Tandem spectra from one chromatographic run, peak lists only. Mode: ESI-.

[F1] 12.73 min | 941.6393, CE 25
top, >60%	797.654
high, 25-60%	301.901
mid, 5-25%	92.940 97.932 128.959 145.137 196.178 781.845

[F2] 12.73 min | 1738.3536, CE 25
top, >60%	112.985
high, 25-60%	797.657
mid, 5-25%	78.958 168.043 798.662

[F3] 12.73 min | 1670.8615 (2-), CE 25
top, >60%	797.657
high, 25-60%	798.661
mid, 5-25%	857.678

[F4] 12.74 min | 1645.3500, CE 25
top, >60%	771.641 772.645 797.657 798.661
high, 25-60%	168.043
mid, 5-25%	78.958

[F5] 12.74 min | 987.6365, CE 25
top, >60%	174.956
high, 25-60%	146.961

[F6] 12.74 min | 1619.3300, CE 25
top, >60%	771.641 772.646
mid, 5-25%	78.958 168.043 797.663

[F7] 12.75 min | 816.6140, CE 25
top, >60%	281.249
high, 25-60%	756.594
mid, 5-25%	105.087 134.063 230.142 252.231 301.974 309.280 327.235 359.764

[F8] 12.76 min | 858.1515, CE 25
top, >60%	797.657 798.661
high, 25-60%	168.043
mid, 5-25%	78.958

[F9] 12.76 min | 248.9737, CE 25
top, >60%	248.974
low, <5%	79.088 128.929

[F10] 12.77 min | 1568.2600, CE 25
top, >60%	335.297
high, 25-60%	336.301 754.578 755.582
mid, 5-25%	307.264 436.286

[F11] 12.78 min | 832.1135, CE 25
top, >60%	771.642
high, 25-60%	168.043 772.645
mid, 5-25%	78.958

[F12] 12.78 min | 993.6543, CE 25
top, >60%	112.985
high, 25-60%	947.721
mid, 5-25%	89.024 101.023 113.024 171.926 179.055 180.973 386.135 453.494

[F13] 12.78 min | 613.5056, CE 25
top, >60%	92.064 236.862 429.510 470.117

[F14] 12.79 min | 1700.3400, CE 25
top, >60%	797.657 798.660
mid, 5-25%	78.958 168.043 281.251 335.297 450.854 754.584 771.644 772.642 798.818 826.629
low, <5%	827.642 836.135

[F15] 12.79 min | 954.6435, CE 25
top, >60%	112.985
mid, 5-25%	192.058
low, <5%	93.614 100.615 119.421 133.535 165.414 308.345

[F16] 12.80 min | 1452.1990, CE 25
top, >60%	797.658
high, 25-60%	771.635 1155.886
mid, 5-25%	78.021 895.789

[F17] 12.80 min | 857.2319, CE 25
top, >60%	797.658
mid, 5-25%	78.958 168.043

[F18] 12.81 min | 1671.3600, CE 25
top, >60%	797.657 798.661
mid, 5-25%	78.958 168.043
low, <5%	771.644

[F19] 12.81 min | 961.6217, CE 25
top, >60%	174.956
high, 25-60%	146.961

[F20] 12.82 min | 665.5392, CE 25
top, >60%	75.056 213.735

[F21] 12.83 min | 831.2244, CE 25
top, >60%	771.641
mid, 5-25%	168.043
low, <5%	78.958

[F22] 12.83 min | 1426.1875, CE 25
top, >60%	771.637
mid, 5-25%	100.099 168.042 226.990 455.785 1210.101

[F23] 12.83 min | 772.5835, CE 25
top, >60%	168.043
high, 25-60%	78.958
mid, 5-25%	169.047
low, <5%	122.985

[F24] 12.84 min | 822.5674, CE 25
top, >60%	335.297
high, 25-60%	305.249 754.579 772.645
mid, 5-25%	168.043 279.233 307.266 337.313 436.288
low, <5%	78.958 301.954 309.281 331.263

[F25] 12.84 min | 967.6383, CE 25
top, >60%	112.985
mid, 5-25%	180.973 771.642
low, <5%	301.903

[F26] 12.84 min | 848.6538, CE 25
top, >60%	335.297 798.661
high, 25-60%	780.592
mid, 5-25%	78.958 168.044 211.957 301.947 305.195 328.240 337.306 462.301 771.643 848.641
low, <5%	357.287

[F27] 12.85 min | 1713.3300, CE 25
top, >60%	112.985
mid, 5-25%	301.903 771.644 772.646 797.653 798.659
low, <5%	113.988

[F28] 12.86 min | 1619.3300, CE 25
top, >60%	771.641 772.645
mid, 5-25%	78.958 168.043

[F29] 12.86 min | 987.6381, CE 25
top, >60%	174.956
high, 25-60%	146.961

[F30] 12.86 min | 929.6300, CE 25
top, >60%	112.985
mid, 5-25%	155.082 191.842 209.096 298.269 679.539 799.380

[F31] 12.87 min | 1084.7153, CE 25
top, >60%	112.985
high, 25-60%	174.956
mid, 5-25%	112.069 185.864 224.795 335.309 508.946 941.245 970.734

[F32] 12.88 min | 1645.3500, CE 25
top, >60%	771.641 772.645 797.657 798.661
high, 25-60%	168.043
mid, 5-25%	78.958 301.904

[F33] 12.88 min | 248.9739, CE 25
top, >60%	248.974
mid, 5-25%	112.985
low, <5%	93.900

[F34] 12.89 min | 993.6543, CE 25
top, >60%	112.985
mid, 5-25%	180.973 797.658

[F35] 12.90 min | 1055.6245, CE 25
top, >60%	174.956
mid, 5-25%	146.961 242.945
low, <5%	301.902

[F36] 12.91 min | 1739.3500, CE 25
top, >60%	112.985
mid, 5-25%	797.654 798.663

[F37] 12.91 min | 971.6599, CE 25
top, >60%	89.024 158.978
high, 25-60%	101.024 113.024 115.920 119.035 130.983 179.056
mid, 5-25%	143.035 161.046 221.068 647.624 809.674 833.723

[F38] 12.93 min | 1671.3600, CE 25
top, >60%	797.658 798.661
mid, 5-25%	78.958 168.043

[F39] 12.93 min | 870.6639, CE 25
top, >60%	305.250 810.644
high, 25-60%	333.281 365.344 783.596
mid, 5-25%	78.958 152.996 281.251 283.265 335.297 417.243 501.338 519.348 522.399

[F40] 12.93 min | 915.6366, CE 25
top, >60%	102.956
mid, 5-25%	124.021 173.838 187.807 272.980 281.248 282.254 283.255 321.163 364.335 388.220 771.649 797.653 855.662

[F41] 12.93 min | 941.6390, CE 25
top, >60%	797.660
mid, 5-25%	112.985 114.054 124.896 128.959 739.285 932.302

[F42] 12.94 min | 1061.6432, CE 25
top, >60%	112.985
mid, 5-25%	180.972 248.961

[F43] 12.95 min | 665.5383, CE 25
top, >60%	619.589
mid, 5-25%	77.209 79.632 86.288 146.721 156.256 216.291

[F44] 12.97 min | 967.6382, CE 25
top, >60%	112.985
mid, 5-25%	123.962 180.973 291.767 346.700

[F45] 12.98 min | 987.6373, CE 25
top, >60%	174.956
high, 25-60%	146.961

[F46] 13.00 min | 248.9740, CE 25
top, >60%	248.974
mid, 5-25%	112.985
low, <5%	180.912

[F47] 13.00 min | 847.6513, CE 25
top, >60%	797.657
mid, 5-25%	78.958 168.043
low, <5%	301.949

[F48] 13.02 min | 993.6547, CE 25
top, >60%	112.985
mid, 5-25%	180.973 797.655 947.725

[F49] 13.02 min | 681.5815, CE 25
top, >60%	213.222 301.953 375.166 425.296 449.332 586.669 620.794

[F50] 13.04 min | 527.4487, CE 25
top, >60%	527.449
low, <5%	152.933 330.733 363.334 525.914

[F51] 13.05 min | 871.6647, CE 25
top, >60%	811.673
mid, 5-25%	78.958 168.043

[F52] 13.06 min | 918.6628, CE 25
top, >60%	327.235
high, 25-60%	283.243 858.643
mid, 5-25%	87.867 102.956 224.066 301.905 303.231 460.478 474.470 548.412 608.269

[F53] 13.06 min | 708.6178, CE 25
top, >60%	89.024
mid, 5-25%	112.985 312.667 340.287
low, <5%	77.049 78.900 119.015 361.874

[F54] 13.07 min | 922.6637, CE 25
top, >60%	112.985

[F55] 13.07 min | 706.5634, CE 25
top, >60%	112.985
low, <5%	87.008 259.808

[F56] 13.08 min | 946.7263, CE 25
top, >60%	89.024 101.024 946.725
high, 25-60%	113.024 119.034 143.034 161.045 179.056 622.613
mid, 5-25%	131.034 327.235 339.328 766.660 784.666

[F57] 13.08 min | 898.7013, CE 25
top, >60%	89.024
mid, 5-25%	112.985

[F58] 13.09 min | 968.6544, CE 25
top, >60%	115.920 158.975
mid, 5-25%	100.933 112.985 117.103 316.736

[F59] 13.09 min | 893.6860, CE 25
top, >60%	84.008 646.618
high, 25-60%	82.953 89.024 118.966 202.986 808.665
mid, 5-25%	119.034 142.965 472.180 535.783 595.110 786.037

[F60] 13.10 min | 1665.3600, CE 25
top, >60%	646.620 808.670 809.677
high, 25-60%	89.024 101.024 119.035 647.622
mid, 5-25%	113.024 303.233 422.873 631.192 729.993 743.964 1552.179

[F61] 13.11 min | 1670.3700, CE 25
top, >60%	799.672 800.677
mid, 5-25%	78.958 168.042 797.665 798.656

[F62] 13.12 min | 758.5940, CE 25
top, >60%	112.985
mid, 5-25%	281.250 758.596

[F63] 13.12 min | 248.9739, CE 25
top, >60%	248.974
mid, 5-25%	112.985

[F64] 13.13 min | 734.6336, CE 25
top, >60%	89.024
mid, 5-25%	301.901

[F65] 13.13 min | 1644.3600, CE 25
top, >60%	799.671 800.677
mid, 5-25%	78.958 79.629 82.531 168.043 217.848 223.750 319.293 407.647 773.653 774.664
low, <5%	97.957 301.361

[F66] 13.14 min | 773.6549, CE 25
top, >60%	773.662
high, 25-60%	168.043 281.250 282.253
mid, 5-25%	78.958 126.904 253.218 283.265 309.281 310.284 311.297 312.300
low, <5%	254.222 284.269

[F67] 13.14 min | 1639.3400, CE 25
top, >60%	89.023 213.611 782.661 783.657 808.672 809.673
high, 25-60%	101.024 119.034 240.482 301.948 303.233 512.167 620.606 646.625

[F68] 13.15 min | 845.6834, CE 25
top, >60%	785.656
mid, 5-25%	78.958 168.043 337.313 338.317
low, <5%	309.280

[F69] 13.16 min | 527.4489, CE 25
top, >60%	527.449
low, <5%	114.844 158.801 161.212 369.269

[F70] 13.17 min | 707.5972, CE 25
top, >60%	112.985
high, 25-60%	238.990 285.062 563.074 605.679

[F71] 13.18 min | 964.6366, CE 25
top, >60%	112.985
mid, 5-25%	174.956 180.973
low, <5%	146.961 804.624

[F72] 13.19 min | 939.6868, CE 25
top, >60%	112.985
mid, 5-25%	305.249 306.253 811.671 879.682

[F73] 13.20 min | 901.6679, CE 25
top, >60%	112.985
mid, 5-25%	281.249 773.662 841.653

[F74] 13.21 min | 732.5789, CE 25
top, >60%	112.985
mid, 5-25%	87.008 255.234 301.949

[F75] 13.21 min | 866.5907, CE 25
top, >60%	335.297
high, 25-60%	281.250 283.265 337.314 798.606
mid, 5-25%	140.012 253.218 301.947 766.855 823.346 866.601
low, <5%	159.105 187.932 202.988

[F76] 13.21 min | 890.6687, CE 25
top, >60%	327.235
high, 25-60%	283.244 303.234 830.653
mid, 5-25%	339.328 520.418 520.940 673.254 822.604
low, <5%	128.918 327.192

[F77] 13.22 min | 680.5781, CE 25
top, >60%	135.199 215.395 276.302 286.818

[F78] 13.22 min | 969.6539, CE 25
top, >60%	112.985
mid, 5-25%	180.973 773.651
low, <5%	380.857 479.466 623.986

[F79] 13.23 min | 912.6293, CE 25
top, >60%	112.985
high, 25-60%	279.235 281.250 852.654
mid, 5-25%	221.155 253.221 286.314 305.250 335.297 361.315 363.329 365.348 520.404 714.330

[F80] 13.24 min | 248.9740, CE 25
top, >60%	248.974
mid, 5-25%	112.985
low, <5%	180.913

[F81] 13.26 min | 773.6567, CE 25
top, >60%	773.659
high, 25-60%	168.043
mid, 5-25%	78.958 281.249 309.281
low, <5%	253.218 254.221 282.254 310.285

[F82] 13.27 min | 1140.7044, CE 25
top, >60%	112.985
mid, 5-25%	90.091 158.029 217.844 436.842 590.531 851.697 958.728

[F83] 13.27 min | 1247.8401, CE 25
top, >60%	1201.839
high, 25-60%	89.024 101.024 119.035 262.094
mid, 5-25%	113.024 161.045 179.057 331.185 576.070 668.894 674.652 998.753 1217.734

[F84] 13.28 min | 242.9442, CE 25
top, >60%	174.956
mid, 5-25%	146.961

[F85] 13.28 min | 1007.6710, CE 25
top, >60%	112.985
mid, 5-25%	89.024 174.957 180.974 301.900 811.670 961.737
low, <5%	101.024 386.430

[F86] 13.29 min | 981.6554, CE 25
top, >60%	112.985
mid, 5-25%	180.973 785.662

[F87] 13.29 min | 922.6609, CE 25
top, >60%	112.985
mid, 5-25%	357.281 862.667
low, <5%	330.257

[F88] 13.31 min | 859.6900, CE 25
top, >60%	799.672
mid, 5-25%	78.958 168.043

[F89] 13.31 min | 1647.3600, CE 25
top, >60%	785.657 786.661
mid, 5-25%	78.958 168.043
low, <5%	301.948 787.659

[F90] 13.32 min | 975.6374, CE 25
top, >60%	174.956
mid, 5-25%	146.961

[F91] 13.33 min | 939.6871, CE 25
top, >60%	112.985
mid, 5-25%	305.250 811.672

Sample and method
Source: Homo sapiens
MS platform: ABI Sciex 6600 TripleTOF
Sample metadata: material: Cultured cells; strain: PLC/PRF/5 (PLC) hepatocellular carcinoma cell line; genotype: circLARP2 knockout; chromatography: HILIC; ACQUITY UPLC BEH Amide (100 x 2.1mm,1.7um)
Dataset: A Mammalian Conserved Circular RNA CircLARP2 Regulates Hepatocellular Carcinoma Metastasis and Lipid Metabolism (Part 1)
